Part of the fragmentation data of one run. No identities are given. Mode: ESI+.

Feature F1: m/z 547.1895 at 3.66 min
ProductMz	RA
544.2991	28
544.2196	39
340.1294	24
338.1065	174
337.1710	28
337.1039	999
337.0142	29
336.9614	24
323.1753	24
321.1422	27
319.2271	29
319.1387	32
299.1306	23
249.1135	98
234.0756	21
233.0783	218
195.1413	23
190.1543	24
186.1127	29
166.0898	22
166.0584	21
139.1006	21

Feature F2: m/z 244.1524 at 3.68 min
ProductMz	RA
228.1291	183
227.1246	999
227.0364	50
225.1494	87
209.1506	268
208.1467	44
194.1168	38
192.1485	106
191.1400	216
191.0814	40
181.1237	76
173.1299	82
163.1122	65
149.0983	64
139.1057	49
135.1125	58
121.0925	42
109.0957	55
109.0629	66
99.0444	338
92.1068	51
91.0558	37

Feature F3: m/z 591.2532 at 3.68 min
ProductMz	RA
367.2084	265
367.1455	63
366.1908	39
366.1364	186
365.1957	114
365.1344	999
365.0402	52
363.1828	82
362.2469	34
337.1151	56
337.0508	31
335.1633	26
321.1686	27
275.1247	35
259.0641	28
251.1248	42
250.1074	28
249.1490	56
249.1112	189
209.1184	31
191.1034	34
173.0913	32

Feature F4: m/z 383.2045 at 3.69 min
ProductMz	RA
381.1855	999
381.1087	576
366.1949	306
349.1579	315
348.1854	366
347.1776	420
318.2450	283
305.1714	290
297.0610	223
293.2143	299
251.1248	258
221.1172	321
195.0922	296
195.0758	315
172.1302	318
167.0627	223
158.1514	528
153.1025	223
135.0787	302
125.0506	229
123.0498	242
95.0825	235

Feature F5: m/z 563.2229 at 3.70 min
ProductMz	RA
561.3404	39
561.2427	30
560.2973	34
367.2195	34
366.1337	69
365.1356	281
351.2016	54
349.2029	39
339.1115	37
338.2045	30
338.1081	155
337.1039	999
335.1828	65
323.1836	34
321.1404	31
261.0947	29
251.1246	35
249.1382	61
249.1063	133
233.0093	30
221.1208	42
184.1363	29

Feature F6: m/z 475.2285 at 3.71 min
ProductMz	RA
473.2495	241
472.3062	187
468.2333	176
455.2931	214
391.1094	156
291.1113	176
291.0037	185
279.1571	266
269.0743	165
267.1630	171
265.1447	185
265.1169	158
261.1104	169
249.1074	999
243.0935	160
233.1222	156
233.0755	525
199.0940	187
185.0334	167
177.1069	293
163.1160	156
89.0620	153

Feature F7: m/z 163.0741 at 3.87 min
ProductMz	RA
163.0749	999
105.0314	237

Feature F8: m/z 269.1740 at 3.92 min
ProductMz	RA
267.1556	590
251.1584	465
251.1305	396
250.1734	553
250.1375	370
224.1586	383
223.1209	440
222.2224	484
188.0884	490
177.1266	923
177.0855	647
149.1397	999
135.0854	408
131.0840	421
121.0672	377
117.0485	377
111.0825	559
107.0831	578
100.0764	861
93.0730	427
91.0540	515
79.0539	364

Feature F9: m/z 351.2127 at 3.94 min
ProductMz	RA
351.2124	999
349.1921	135
349.1480	44
333.2120	29
331.1847	21
331.1637	19
309.1395	23
295.2297	27
277.1907	18
265.1475	18
251.1167	22
237.1727	19
231.2134	34
215.1265	22
214.0612	19
185.1807	24
181.1272	18
177.1305	18
151.1136	30
121.1067	54
111.0805	21
95.0842	23

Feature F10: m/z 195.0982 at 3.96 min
ProductMz	RA
195.0944	999
177.1429	160
177.1166	285
176.1534	95
159.1162	265
150.1396	86
149.1359	101
137.0582	140
135.1091	106
133.1008	76
131.0884	350
123.1211	88
121.1006	108
119.0715	130
107.0860	95
97.9917	106
97.0661	104
95.0876	142
91.0639	121
91.0529	121
82.0763	179
81.0735	119

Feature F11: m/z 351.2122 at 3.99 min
ProductMz	RA
351.2088	999
349.2479	49
349.1981	469
349.1165	79
335.2694	47
335.1966	63
333.2070	53
329.0482	37
295.2050	84
291.1206	57
259.2074	43
231.1302	39
229.0476	38
228.1432	43
205.1172	38
181.1221	38
179.1364	42
173.1349	45
167.0751	38
125.1077	37
109.1010	39
98.0996	42

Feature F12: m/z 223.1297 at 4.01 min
ProductMz	RA
223.1308	999
221.1099	109
207.0810	143
196.1746	171
195.0765	98
191.0593	180
159.0794	89
137.0923	82
134.0931	32
133.0966	82
126.0434	80
125.0988	150
122.9760	109
99.0795	178
95.0873	143

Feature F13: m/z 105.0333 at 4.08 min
ProductMz	RA
105.0325	999
91.5215	22

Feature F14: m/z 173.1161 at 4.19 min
ProductMz	RA
155.1031	999
150.0169	422
111.0815	156
111.0339	558
110.0997	324
109.0992	642
100.1096	324
95.0694	344
93.0651	292

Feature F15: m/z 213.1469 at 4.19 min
ProductMz	RA
213.1451	683
196.1415	141
195.1298	999
194.1252	181
184.1839	160
177.1351	122
177.1177	190
171.1086	137
160.1184	141
158.1083	200
150.0617	472
149.1313	230
135.1142	285
132.0869	175
125.0556	175
107.0841	120
99.0432	341
98.0593	131
97.0639	145
95.0881	141
94.0711	131
91.0572	287

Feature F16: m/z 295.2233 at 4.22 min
ProductMz	RA
293.2039	357
293.1662	106
293.1265	206
278.2141	173
278.1403	102
277.2177	999
277.1780	202
276.1966	110
275.1833	97
241.1897	108
219.0970	101
195.1390	144
190.1013	95
175.1256	119
161.1320	122
161.0945	129
149.1277	152
133.0978	195
107.0464	125
101.0230	101
99.0811	144
91.0308	108

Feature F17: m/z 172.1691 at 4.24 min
ProductMz	RA
172.1660	999
155.1099	71
153.0921	31
150.0287	42
137.1003	44
135.1044	40
130.9625	8
130.8587	20
127.0748	26
116.1033	32
116.0157	34
113.0588	42
111.0328	11
109.1024	30
107.0735	39
105.0253	38
101.0267	43

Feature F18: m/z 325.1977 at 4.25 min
ProductMz	RA
325.1940	999
323.1804	99
323.1471	182
309.2027	222
309.1591	126
307.1831	272
305.1690	99
291.1981	321
289.1624	155
267.1121	143
189.1079	140
175.1089	112
165.0931	129
163.1122	97
151.0848	133
149.0575	184
125.0967	133
121.1066	97
107.0697	105
95.0822	109
85.1044	105
81.0650	132

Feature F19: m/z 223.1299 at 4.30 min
ProductMz	RA
223.1289	999
219.1361	30
217.0684	60
207.1345	65
207.0992	28
204.1845	128
187.1520	31
187.1105	105
187.0635	48
177.1275	165
169.0838	45
139.1162	142
135.1147	95
135.0638	65
123.0765	54
122.1082	68
121.0638	97
111.1190	71
109.0637	101
107.0538	183
105.0734	65
81.0738	91

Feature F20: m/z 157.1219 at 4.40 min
ProductMz	RA
157.1257	999
141.0928	58
139.1173	102
122.0948	67
121.1022	163
110.0636	61
97.1004	101
97.0675	82
95.0867	206
93.0668	129
81.0685	144
79.0584	59

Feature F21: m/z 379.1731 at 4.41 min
ProductMz	RA
379.1747	999
377.1985	269
368.0521	125
363.1837	190
360.2025	172
341.1919	136
335.1794	263
305.1658	124
289.1730	140
266.2031	124
259.1585	210
254.1734	149
253.1126	158
235.1239	161
215.1273	158
181.0794	141
165.0883	188
153.0920	132
125.0588	129
111.0800	122
97.0584	152
97.0298	150

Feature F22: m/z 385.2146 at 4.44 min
ProductMz	RA
385.2175	911
383.2394	355
383.2047	999
383.1526	261
368.2534	161
367.2459	184
367.2178	358
366.2348	184
365.2667	165
295.2243	170
279.1583	185
267.1184	303
255.1363	163
251.1166	435
225.1022	429
207.1044	156
195.0983	750
189.1067	220
185.1312	152
181.0811	165
143.1071	163
110.1026	170

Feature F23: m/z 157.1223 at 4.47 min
ProductMz	RA
157.1204	999
141.0785	79
139.1046	45
139.0694	51
137.0861	35
121.1083	79
115.1129	125
115.0644	74
111.1110	76
110.1101	70
102.0863	79
101.0554	71
97.0637	122
97.0408	102
95.0803	105
93.0702	87
83.0246	77
78.0710	106

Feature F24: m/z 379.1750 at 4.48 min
ProductMz	RA
377.2293	999
377.1906	911
351.1950	257
336.1290	261
335.1989	603
335.1770	640
335.1415	308
280.0947	322
265.1027	284
233.0624	318
229.0735	254
209.1137	508
207.0579	501
191.1091	298
167.1111	322
163.1147	274
147.1158	359
109.0991	264
99.0770	488
98.0709	301
93.0700	488
82.0759	342

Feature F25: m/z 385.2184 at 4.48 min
ProductMz	RA
385.2236	999
383.2921	97
383.2043	319
367.2493	148
351.2113	109
325.2006	83
275.2019	72
267.1208	196
251.1224	135
239.1582	64
239.1274	100
237.1066	62
213.1123	96
212.1010	67
196.0970	89
195.0999	549
189.0963	86
185.0901	70
166.0920	84
165.0811	74
153.0829	80
109.0707	59

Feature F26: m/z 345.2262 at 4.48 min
ProductMz	RA
345.2241	126
343.2099	134
343.1752	150
329.2027	115
327.2019	126
311.2213	330
309.2009	137
294.1927	96
293.2081	166
291.1876	109
202.1291	119
191.1030	120
189.1118	134
185.1204	110
179.0728	166
173.1197	231
164.0778	421
163.0741	999
155.1056	109
125.0956	132
99.0823	115
93.0697	115

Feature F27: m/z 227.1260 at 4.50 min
ProductMz	RA
227.1246	999
225.1611	297
211.0923	199
210.1269	232
209.1553	984
208.0905	221
191.1165	214
191.1015	185
186.9706	188
185.1363	206
180.9199	177
175.0892	185
170.1006	181
163.0309	192
149.0611	366
133.0853	192
127.1135	177
125.0667	311
123.0863	271
97.0298	195
95.0445	203
93.0718	199

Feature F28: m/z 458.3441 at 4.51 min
ProductMz	RA
458.3509	999
456.3169	331
441.2382	161
440.3434	408
440.2289	253
439.2245	173
422.2427	136
342.2558	184
326.2318	168
314.2316	175
293.2072	330
275.1884	133
262.1024	138
247.0785	174
228.1319	228
227.1198	218
223.1255	137
213.1070	175
209.1892	146
173.1082	150
172.1300	435
139.1119	136

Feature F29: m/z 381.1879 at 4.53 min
ProductMz	RA
381.1887	999
379.1834	434
365.2221	114
364.2090	145
363.1793	268
337.2828	139
335.2184	136
319.2090	105
307.1941	114
306.2094	116
295.0676	113
289.1683	169
265.1042	105
251.1707	114
241.0993	185
237.1001	136
223.0804	142
207.0993	221
196.1582	200
179.1136	141
163.1004	119
136.1174	123

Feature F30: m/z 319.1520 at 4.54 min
ProductMz	RA
317.1701	561
317.1517	595
317.1149	921
304.1537	718
303.2160	550
300.1840	573
283.1808	550
279.1799	573
277.1677	876
258.1813	999
241.1799	617
201.0470	696
200.1165	674
195.0923	651
187.1299	752
184.2299	606
179.0229	539
153.0557	662
145.0829	662
139.1116	539
109.0691	977
89.0409	584

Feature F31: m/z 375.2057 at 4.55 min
ProductMz	RA
375.2102	580
373.2366	707
373.1979	999
357.2613	432
357.2199	648
339.1802	360
338.1855	356
337.2024	326
331.1694	478
295.2184	597
277.2178	415
229.1448	597
224.1529	411
189.1106	360
187.0967	495
183.0545	593
169.1177	500
169.0898	313
151.0766	406
149.0649	728
127.0445	356
105.0357	415

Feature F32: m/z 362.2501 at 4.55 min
ProductMz	RA
343.2044	246
308.1621	200
301.0891	273
293.2174	276
247.0830	208
218.1650	198
215.1313	298
209.1203	439
203.0845	203
191.1025	271
169.1256	214
165.0681	217
164.0817	330
163.0746	999
125.0960	306
124.1263	217
123.0827	200
113.0902	238
111.0762	265
105.0318	225
98.1018	260
93.0696	330

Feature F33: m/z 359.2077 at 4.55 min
ProductMz	RA
359.2085	170
357.2690	158
357.2393	205
343.2148	261
343.1562	209
341.1672	177
339.1756	211
271.1098	227
261.0994	168
245.1441	423
215.1277	242
173.1114	205
169.0611	190
164.0736	199
163.0737	999
157.1017	170
133.1038	181
121.1011	224
105.0316	203
99.0854	162
97.0539	162
95.0852	170

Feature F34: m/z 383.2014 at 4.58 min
ProductMz	RA
383.2014	999
381.2242	470
381.0975	104
367.2528	58
366.2348	47
366.1996	45
365.2058	48
365.1649	44
349.2405	138
335.2292	46
275.2028	112
275.1857	127
268.1174	54
264.1592	57
239.0918	121
226.1384	96
209.1110	66
196.1706	84
195.0963	87
189.0984	46
97.0635	56
95.0871	126

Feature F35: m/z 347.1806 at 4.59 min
ProductMz	RA
347.1803	999
345.2004	26
331.1886	27
327.2104	22
311.2230	23
310.1958	28
295.1928	24
277.2196	25
275.1927	35
229.0771	23
208.1391	24
189.0089	23
173.1230	67
165.0535	84
163.1151	22
156.1160	47
155.1095	23
149.0565	59
139.1150	23
119.0824	51
113.0620	23
109.0947	29

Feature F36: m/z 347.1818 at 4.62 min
ProductMz	RA
347.1812	999
345.1956	143
345.1576	92
293.1996	77
277.1956	102
255.1642	79
247.0732	77
245.1465	81
245.0678	74
211.1314	72
211.1129	91
201.0891	73
173.1199	153
167.0704	71
165.0499	85
153.0901	104
149.0610	106
128.1189	77
110.0900	80
109.1050	212
95.0895	128
83.0888	143

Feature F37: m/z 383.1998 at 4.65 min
ProductMz	RA
383.2027	999
381.2563	625
381.1870	864
381.1301	135
367.2264	246
365.2198	264
365.1895	160
364.2278	147
350.1897	176
349.1927	309
321.2114	151
275.2100	143
270.1800	132
247.0821	164
211.1039	143
210.1861	175
195.1019	185
193.1251	146
177.1259	147
167.0730	143
161.0774	122
99.0476	193

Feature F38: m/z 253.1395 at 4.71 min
ProductMz	RA
253.1370	999
251.1624	53
250.0501	45
247.0830	64
247.0588	42
237.1708	97
235.2198	40
235.1933	87
235.1255	157
195.0999	46
177.1186	39
173.1171	49
159.1139	48
157.1079	40
157.0707	55
154.0891	74
150.0870	66
135.1088	50
125.0885	55
107.0509	113
99.0812	59
95.0747	60

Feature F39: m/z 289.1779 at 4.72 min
ProductMz	RA
289.1755	999
271.2336	129
271.1599	149
263.0813	132
261.1810	167
253.1682	114
252.1822	235
243.1787	141
219.1392	114
213.1778	108
207.1356	121
175.1181	119
171.1137	108
169.0832	130
165.1272	132
164.1066	138
125.0968	116
121.1032	119
111.1180	134
111.0824	116
109.1030	151
99.0810	114

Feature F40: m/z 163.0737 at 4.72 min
ProductMz	RA
163.0700	999
106.0335	65
105.0325	604
101.0936	64
91.0549	48

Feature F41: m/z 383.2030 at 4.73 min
ProductMz	RA
383.2009	999
381.1900	565
381.1344	138
367.2134	137
366.2226	114
365.2145	126
349.2445	101
309.1207	103
295.1151	182
283.1254	93
263.1212	111
253.1050	190
249.1182	131
237.1082	97
235.1364	113
225.1115	101
221.1146	95
199.0451	92
195.0995	263
177.0864	176
167.1026	90
163.1064	131

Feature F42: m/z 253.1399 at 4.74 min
ProductMz	RA
253.1392	999
248.0660	72
237.1953	91
236.0971	66
231.0502	77
219.1113	70
209.1314	77
207.1729	81
207.1399	105
207.1033	72
206.1372	80
191.1163	83
179.1685	70
168.1345	83
167.0663	99
155.0961	105
149.0386	69
125.0974	102
113.0929	75
100.0777	91
96.0927	106
85.0673	100

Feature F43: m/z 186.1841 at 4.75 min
ProductMz	RA
186.1813	999
181.1175	40
170.0925	28
169.0872	48
168.1106	66
167.1433	31
141.0934	31
139.1236	29
125.0936	54
121.0934	42
116.1107	108
116.0603	34
111.1131	38
109.0992	26
107.0785	28
103.0483	18
99.0823	36
97.1042	33
95.0773	25
87.0687	29
75.0234	14

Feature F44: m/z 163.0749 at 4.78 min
ProductMz	RA
163.0732	999
145.1046	82
105.0355	505

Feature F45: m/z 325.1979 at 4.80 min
ProductMz	RA
325.1970	999
323.1454	253
309.1938	364
308.1849	203
307.1897	742
291.1925	714
290.1851	268
289.1714	418
263.2014	204
255.1755	190
245.1899	211
233.1389	185
208.1304	215
191.1027	271
190.1350	160
190.1178	158
189.0966	193
183.1040	223
175.1091	198
167.1049	223
151.1075	272
111.0767	258

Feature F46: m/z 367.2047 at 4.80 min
ProductMz	RA
367.2046	367
365.2006	194
365.1313	999
351.2491	52
349.2023	59
333.2131	39
305.1391	36
279.1265	58
277.2163	36
275.1960	59
267.1211	55
265.0728	33
250.0970	69
249.1397	32
249.1167	36
249.0864	66
223.0986	57
209.0793	32
195.0972	62
179.1052	46
165.1263	49
119.0808	34

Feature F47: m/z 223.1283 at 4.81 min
ProductMz	RA
223.1315	999
207.1445	83
195.1424	54
191.0389	114
155.1065	126
152.0768	102
151.8343	25
151.0254	118
143.1007	108
135.0668	106
125.0774	151
121.1018	77
107.0846	137
99.8726	39
99.0865	114

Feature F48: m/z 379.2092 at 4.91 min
ProductMz	RA
379.2112	999
377.2183	205
377.1383	69
364.1775	69
362.2368	79
361.2346	88
343.2109	68
335.2231	111
315.2240	89
295.2314	65
287.1723	82
283.0559	64
269.2188	71
246.1299	72
230.1076	68
228.1662	71
221.1529	89
217.1388	82
213.0335	68
183.0724	76
135.1053	65
91.0497	64

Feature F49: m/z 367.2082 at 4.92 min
ProductMz	RA
367.2056	446
365.2310	167
365.1968	288
365.1361	999
351.2517	102
349.2049	65
347.2365	53
334.2076	47
333.2013	108
331.1925	51
293.1326	122
275.1209	74
267.1212	123
229.1413	107
223.0944	110
207.0886	109
196.0779	54
195.0986	216
193.1251	62
189.1106	51
163.0732	49
121.0276	60

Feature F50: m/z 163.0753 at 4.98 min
ProductMz	RA
163.0726	999
135.0626	63
105.0331	443
105.0084	61

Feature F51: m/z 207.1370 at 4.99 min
ProductMz	RA
189.1682	546
189.1338	999
189.0596	307
171.1055	261
165.1186	338
163.1101	307
161.1318	999
161.0997	461
149.0547	400
147.1097	691
139.0803	500
129.0694	684
127.0760	269
123.1127	361
111.0432	330
109.1038	330
93.0679	361
91.0436	384

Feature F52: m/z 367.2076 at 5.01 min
ProductMz	RA
367.2062	359
365.2289	137
365.1918	197
365.1338	999
365.0714	65
351.2186	49
349.1908	42
334.2354	62
334.2037	62
333.1989	78
293.1315	114
292.2224	41
289.1797	46
279.1179	119
249.1191	40
229.1419	98
221.1140	126
207.1011	106
195.0980	92
181.0865	55
167.0677	45
99.0798	44

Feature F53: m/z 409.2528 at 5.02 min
ProductMz	RA
409.2526	999
407.2375	183
407.1818	61
392.2407	36
391.1846	34
375.3127	46
375.2423	30
374.3121	34
373.2593	32
315.2022	40
279.1642	30
275.2055	46
269.1405	35
261.0997	63
252.1577	39
251.1971	38
239.1283	42
232.1530	32
220.1328	38
219.1367	46
177.0895	38
149.0571	38

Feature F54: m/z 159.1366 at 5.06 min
ProductMz	RA
159.1339	999
141.0839	23
139.1147	98
133.0145	81
121.0846	69
117.0943	144
112.0737	100
111.1147	116
107.0727	146
103.0811	199
101.0599	64
93.0698	64
91.0567	109
89.0548	274
89.0315	89
83.0524	58
81.0612	93

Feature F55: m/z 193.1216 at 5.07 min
ProductMz	RA
193.1248	999
189.0407	112
175.1400	99
175.1142	304
175.0919	344
167.1076	116
159.1148	232
148.0336	175
135.0790	149
133.0966	172
122.1006	261
107.0506	235
97.0672	208
93.0688	192
93.0512	261
91.0569	232

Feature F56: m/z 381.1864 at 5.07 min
ProductMz	RA
381.1881	999
379.2314	146
379.2051	216
379.1108	80
365.2758	42
361.2263	50
361.0705	45
347.2141	66
345.2133	44
343.2032	43
333.2095	41
295.1581	49
275.1271	70
265.1712	47
253.0986	70
251.1291	41
235.1652	48
227.1315	40
223.1029	58
201.1193	49
149.1009	44
107.0853	44

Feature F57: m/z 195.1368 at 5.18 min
ProductMz	RA
195.1340	999
181.0447	88
179.0952	43
177.1221	195
176.0981	112
167.1128	168
167.0660	360
159.1074	251
153.0845	216
152.1218	91
149.1244	139
149.0869	224
133.0994	203
115.0741	134
113.0584	163
96.0864	222
95.0815	134
95.0419	144
93.0582	203
85.0589	125

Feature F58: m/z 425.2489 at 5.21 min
ProductMz	RA
425.2511	999
423.2358	340
409.2645	149
393.2561	99
364.2219	107
364.1489	91
338.1199	92
335.1999	130
323.1154	112
321.1541	110
311.1380	172
279.1896	105
275.1700	112
272.1411	111
267.1645	101
265.1337	167
262.2176	105
251.1257	146
215.1332	107
171.1159	102
153.0500	121
148.0697	91

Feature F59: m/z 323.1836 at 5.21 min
ProductMz	RA
321.2065	999
307.1896	526
306.2196	365
305.2427	658
305.1772	407
304.2361	425
291.1913	442
289.1839	484
289.1457	490
288.1713	377
287.1664	580
279.2020	389
262.0348	425
237.1075	502
225.1053	371
205.0807	371
190.9516	496
190.1648	389
187.1184	371
165.0841	401
95.0861	724
85.0629	706

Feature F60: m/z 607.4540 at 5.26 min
ProductMz	RA
607.4509	28
490.3434	38
489.3536	83
417.3298	92
335.2193	74
297.2375	65
296.2280	190
295.2252	999
293.2115	33
291.1924	26
279.2275	84
278.2181	103
277.2142	555
259.1959	32
249.2170	33
213.1481	70
195.1361	183
189.1107	72
179.1441	46
177.1247	26
175.1509	26
161.1314	27

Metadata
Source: Homo sapiens
Acquired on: maXis
Sample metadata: treatment: decomposition of donor body outdoors; method: reverse phase C18, positive ESI, maXis II; clinical group: deceased; extract: 80% methanol; material: skin swab
Project: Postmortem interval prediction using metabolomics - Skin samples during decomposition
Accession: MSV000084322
